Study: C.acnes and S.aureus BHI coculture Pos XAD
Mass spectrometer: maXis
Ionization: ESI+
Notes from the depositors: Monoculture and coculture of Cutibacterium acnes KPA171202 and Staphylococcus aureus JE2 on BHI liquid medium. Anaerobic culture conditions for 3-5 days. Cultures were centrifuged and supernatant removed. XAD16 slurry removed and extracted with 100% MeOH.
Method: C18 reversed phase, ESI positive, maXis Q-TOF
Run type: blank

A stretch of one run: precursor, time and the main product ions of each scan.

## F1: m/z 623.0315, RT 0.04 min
289.9426   6
331.9529   10
351.9588   8
393.9703   22
413.9771   13
415.9720   14
455.9877   17
457.9820   7
475.9914   21
477.9881   39
540.0059   100
541.0107   13
558.0164   31
623.0324   96

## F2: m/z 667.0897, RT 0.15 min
216.8572   5
233.1339   7
245.0774   5
251.1364   7
333.9051   5
364.7523   5
433.0818   4
477.9875   8
540.0081   9
558.0124   6
621.9481   8
622.0255   100
623.0223   11
624.0360   14

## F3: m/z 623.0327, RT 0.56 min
289.9432   7
331.9514   11
351.9574   7
393.9704   22
413.9762   16
415.9726   15
455.9863   19
457.9840   7
475.9946   25
477.9892   40
540.0067   100
541.0110   13
558.0175   33
623.0323   97

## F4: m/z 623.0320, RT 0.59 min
289.9435   6
331.9511   13
351.9597   9
393.9693   24
413.9767   14
415.9703   16
455.9865   21
457.9833   8
475.9947   23
477.9891   38
540.0059   100
541.0135   12
558.0165   34
623.0315   98

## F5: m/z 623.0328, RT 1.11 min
289.9417   6
331.9526   7
351.9627   6
393.9704   20
413.9756   12
415.9731   12
455.9877   16
457.9847   5
475.9923   16
477.9891   36
540.0068   89
541.0070   10
558.0173   28
623.0330   100

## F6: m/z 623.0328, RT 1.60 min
289.9422   5
331.9540   7
351.9572   7
393.9716   20
413.9764   13
415.9715   13
455.9880   18
457.9848   6
475.9932   21
477.9899   42
540.0047   96
541.0064   10
558.0150   32
623.0324   100

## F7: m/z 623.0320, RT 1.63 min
289.9399   8
331.9518   12
351.9592   7
393.9700   23
413.9745   15
415.9720   16
455.9850   16
457.9842   7
475.9934   25
477.9885   36
540.0060   89
541.0062   11
558.0159   32
623.0305   100

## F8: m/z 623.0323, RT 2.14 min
289.9405   7
331.9521   11
351.9573   10
393.9699   21
413.9783   15
415.9714   14
455.9846   19
475.9921   23
477.9891   36
478.9916   6
540.0060   100
541.0075   9
558.0165   37
623.0307   97

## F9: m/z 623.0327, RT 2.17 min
125.9908   6
331.9549   8
351.9599   7
393.9684   26
413.9767   12
415.9724   10
455.9870   16
457.9847   6
475.9944   23
477.9903   36
540.0059   92
541.0074   12
558.0168   29
623.0319   100

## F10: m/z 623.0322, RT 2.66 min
289.9421   9
331.9519   10
351.9581   8
393.9708   24
413.9771   12
415.9727   13
455.9836   19
457.9832   6
475.9930   20
477.9898   32
540.0049   89
541.0072   13
558.0173   32
623.0309   100

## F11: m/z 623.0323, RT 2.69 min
289.9422   5
331.9526   11
351.9571   8
393.9699   22
413.9753   12
415.9748   13
455.9857   18
457.9807   7
475.9933   23
477.9882   41
540.0056   100
541.0089   12
558.0161   32
623.0319   93

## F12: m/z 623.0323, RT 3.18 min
289.9416   7
331.9529   11
351.9573   7
393.9727   18
413.9769   14
415.9688   8
455.9872   19
457.9814   7
475.9922   19
477.9892   39
540.0051   92
541.0096   11
558.0168   31
623.0319   100

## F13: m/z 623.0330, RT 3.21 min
269.9388   6
289.9442   7
331.9536   7
351.9628   8
393.9725   20
413.9774   10
415.9736   12
455.9892   18
475.9962   21
477.9896   37
540.0081   100
541.0105   11
558.0186   31
623.0347   96

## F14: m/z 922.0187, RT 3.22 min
233.1275   11
327.9211   6
761.9829   5
922.0085   100

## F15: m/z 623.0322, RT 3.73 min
331.9526   10
351.9581   7
353.9552   8
393.9702   21
395.9617   6
413.9774   15
415.9712   15
455.9903   18
475.9938   24
477.9895   34
540.0061   94
541.0110   10
558.0166   33
623.0313   100

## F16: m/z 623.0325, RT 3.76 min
331.9510   11
333.9475   5
351.9592   7
393.9704   18
413.9737   12
415.9717   10
455.9864   17
457.9787   7
475.9943   20
477.9897   36
540.0057   100
541.0091   14
558.0175   27
623.0334   91

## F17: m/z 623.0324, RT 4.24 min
289.9422   8
331.9523   11
351.9618   9
393.9707   24
413.9747   13
415.9742   14
455.9863   22
457.9837   6
475.9935   25
477.9876   38
540.0070   100
541.0079   12
558.0161   35
623.0329   91

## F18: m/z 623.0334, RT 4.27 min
289.9428   6
331.9534   13
351.9593   12
393.9709   18
395.9658   7
413.9746   16
415.9733   12
455.9860   21
475.9932   24
477.9872   43
540.0057   95
541.0083   13
558.0161   26
623.0313   100

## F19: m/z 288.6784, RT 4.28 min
95.0573   4
110.0695   79
111.0727   4
116.0694   40
138.0684   4
178.1309   39
179.1363   10
183.1493   7
206.1263   8
223.1536   100
224.1570   13
234.1245   5
251.1496   61
252.1502   6

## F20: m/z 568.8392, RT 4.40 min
129.1013   5
133.0565   2
213.0871   13
226.1173   22
227.1266   5
230.1130   100
231.1142   9
299.2445   2
339.2017   9
340.2060   3
468.2462   15
469.2469   5
553.3300   3
567.3091   3

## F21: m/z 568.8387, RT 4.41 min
129.1023   4
133.0592   6
198.1226   2
213.0866   12
226.1186   21
230.1124   100
231.1133   12
243.1349   4
329.1801   3
339.2025   9
340.2060   3
453.2839   3
468.2445   16
469.2480   5

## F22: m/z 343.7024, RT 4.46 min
110.0746   10
112.0871   19
120.0765   9
122.0690   11
155.0783   10
169.1078   31
186.1344   12
197.1040   47
198.1081   10
214.1288   100
217.1329   14
229.1518   43
310.1847   10
311.1831   18

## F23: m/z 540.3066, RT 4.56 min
136.0704   6
141.1025   7
155.1151   14
183.1143   8
183.1532   7
200.1377   56
201.1373   12
215.1383   100
216.1420   6
228.1345   7
229.1337   7
308.1955   10
316.1877   6
422.2418   6

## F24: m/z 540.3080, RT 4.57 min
155.1206   15
183.1106   13
200.1388   75
201.1369   8
215.1374   100
216.1435   21
217.1460   7
228.1346   16
230.1123   8
316.1802   8
391.2410   8
409.2499   10
523.2777   8
537.3013   19

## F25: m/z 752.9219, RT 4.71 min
215.1368   100
216.1376   17
226.1175   18
230.1137   17
316.1846   21
326.1726   17
340.1642   28
341.1552   13
425.2615   17
453.2453   23
635.3484   26
638.3517   14
653.3594   26
654.3691   16

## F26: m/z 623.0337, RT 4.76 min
289.9425   8
331.9525   12
351.9597   8
393.9692   21
413.9744   17
415.9714   12
455.9880   19
475.9930   28
477.9905   34
478.9852   7
540.0054   100
541.0096   10
558.0189   29
623.0316   99

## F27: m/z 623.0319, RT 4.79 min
331.9538   9
351.9601   8
353.9543   5
393.9695   21
413.9746   11
415.9693   12
455.9848   20
475.9904   18
477.9896   30
478.9918   5
540.0054   100
541.0101   11
558.0157   27
623.0314   99

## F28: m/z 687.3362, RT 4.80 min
186.1107   7
203.1060   7
212.0961   18
217.0812   24
218.0844   10
229.1528   100
288.1190   7
309.1413   14
314.1526   11
385.1760   8
440.2543   15
534.2151   10
535.7561   7
605.2510   8

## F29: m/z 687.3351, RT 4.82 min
116.0678   5
120.0805   8
151.0812   4
171.0718   7
212.1025   24
217.0804   25
229.1532   100
230.1603   19
288.1184   10
300.1534   5
440.2474   12
496.2839   6
534.2195   8
647.2976   9

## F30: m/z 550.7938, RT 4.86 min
136.0766   9
155.0784   9
183.1443   10
217.1373   10
230.1137   100
231.1128   11
235.1433   15
241.0845   8
245.1323   8
252.1319   14
263.1418   7
337.2259   11
365.2210   22
399.2078   8
